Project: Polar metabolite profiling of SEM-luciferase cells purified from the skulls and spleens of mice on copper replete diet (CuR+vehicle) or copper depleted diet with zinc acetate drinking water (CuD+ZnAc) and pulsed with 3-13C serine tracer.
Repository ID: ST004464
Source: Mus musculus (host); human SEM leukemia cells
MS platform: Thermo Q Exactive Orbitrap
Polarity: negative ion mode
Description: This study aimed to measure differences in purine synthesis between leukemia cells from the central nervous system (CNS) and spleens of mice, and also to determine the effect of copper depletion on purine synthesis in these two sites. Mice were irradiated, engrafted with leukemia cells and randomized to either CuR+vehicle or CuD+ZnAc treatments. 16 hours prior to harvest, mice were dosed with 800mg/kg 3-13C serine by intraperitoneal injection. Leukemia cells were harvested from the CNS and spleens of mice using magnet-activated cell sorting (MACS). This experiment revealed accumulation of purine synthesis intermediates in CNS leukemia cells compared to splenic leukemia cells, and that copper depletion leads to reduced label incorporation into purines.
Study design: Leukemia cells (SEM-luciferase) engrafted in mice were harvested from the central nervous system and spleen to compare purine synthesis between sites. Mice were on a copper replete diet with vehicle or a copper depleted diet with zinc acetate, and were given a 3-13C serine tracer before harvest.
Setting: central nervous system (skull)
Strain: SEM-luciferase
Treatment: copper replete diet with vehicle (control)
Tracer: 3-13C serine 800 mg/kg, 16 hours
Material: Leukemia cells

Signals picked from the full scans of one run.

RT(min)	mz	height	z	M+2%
12.93	80.965	2.0e6	-	-
12.93	159.030	5.9e5	-	-
12.93	187.967	4.6e5	-	-
12.93	349.043	4.6e5	-	-
12.93	103.004	4.5e5	-	-
12.93	197.997	3.2e5	-	-
12.93	153.992	2.3e5	-	-
12.93	175.033	1.7e5	-	-
12.95	336.329	4.7e5	-	-
12.95	125.901	3.3e5	-	-
12.95	265.021	3.1e5	-	-
12.95	305.064	1.9e5	-	-
12.95	313.999	1.4e5	-	-
12.97	127.004	2.6e6	-	-
12.97	231.052	2.7e5	-	-
12.97	159.114	1.9e5	-	-
12.97	143.977	1.7e5	-	-
12.99	281.016	1.4e5	-	-
13.01	157.015	8.4e5	-	-
13.01	229.036	1.4e5	-	-
13.03	112.988	7.6e5	-	-
13.03	102.028	2.5e5	-	-
13.03	533.080	1.9e5	-	-
13.03	91.040	1.5e5	-	-
13.03	144.067	1.4e5	-	-
13.05	142.999	1.4e6	-	-
13.05	219.015	3.5e5	-	-
13.05	217.036	2.8e5	-	-
13.05	191.011	2.3e5	-	-
13.05	227.021	2.2e5	-	-
13.05	198.000	1.6e5	-	-
13.06	191.012	1.9e5	-	-
13.06	298.158	1.4e5	-	-
13.08	301.021	1.5e5	-	-
13.10	101.025	4.6e6	-	-
13.10	453.068	3.0e6	1	4
13.10	226.030	2.4e6	2	-
13.10	313.879	1.5e5	-	-
13.12	96.970	3.2e6	-	-
13.12	88.988	1.7e6	-	-
13.12	124.988	4.6e5	-	-
13.12	215.998	3.2e5	-	-
13.12	475.050	2.6e5	-	-
13.14	313.005	4.6e5	-	-
13.14	591.086	1.5e5	-	-
13.16	311.881	1.9e5	-	-
13.16	203.020	1.7e5	-	-
13.16	208.986	1.4e5	-	-
13.18	177.029	3.8e5	-	-
13.18	361.043	3.2e5	-	-
13.18	125.901	3.2e5	-	-
13.18	200.009	1.4e5	-	-
13.20	295.886	7.2e5	-	-
13.20	391.034	4.4e5	-	-
13.20	197.996	3.1e5	-	-
13.20	175.032	2.0e5	-	-
13.20	373.024	1.4e5	-	-
13.22	365.038	2.0e5	-	-
13.24	85.005	4.4e5	-	-
13.26	123.999	2.9e6	-	-
13.26	367.053	5.9e5	-	-
13.26	157.015	5.7e5	-	-
13.28	128.011	1.5e5	-	-
13.28	194.047	1.5e5	-	-
13.30	155.000	1.3e6	-	-
13.30	254.016	4.0e5	-	-
13.30	288.951	1.8e5	-	-
13.30	370.957	1.6e5	-	-
13.34	297.884	5.0e5	-	-
13.36	101.025	4.1e6	-	-
13.36	123.999	2.8e6	-	-
13.36	80.965	2.0e6	-	-
13.36	89.025	1.2e6	-	-
13.36	231.948	4.3e5	-	-
13.36	226.997	2.7e5	-	-
13.36	146.018	1.5e5	-	-
13.36	162.961	1.4e5	-	-
13.38	112.988	6.8e5	-	-
13.38	319.032	3.1e5	-	-
13.38	151.982	1.5e5	-	-
13.42	115.004	1.7e6	-	-
13.42	155.000	1.1e6	-	-
13.42	351.058	2.5e5	-	-
13.44	134.048	3.1e6	-	-
13.44	129.031	5.8e5	-	-
13.46	154.004	1.5e5	-	-
13.46	390.983	1.5e5	-	-
13.47	419.048	5.3e5	1	-
13.47	210.992	5.0e5	-	-
13.47	373.043	2.1e5	-	-
13.47	323.147	1.8e5	-	-
13.49	178.999	1.5e5	-	-
13.51	101.025	3.5e6	-	-
13.51	111.009	3.2e6	-	-
13.51	337.043	1.9e6	1	-
13.51	257.031	4.2e5	-	-
13.51	502.015	2.2e5	-	-
13.51	207.031	1.7e5	-	-
13.53	215.020	1.5e5	-	-
13.55	134.048	2.9e6	-	-
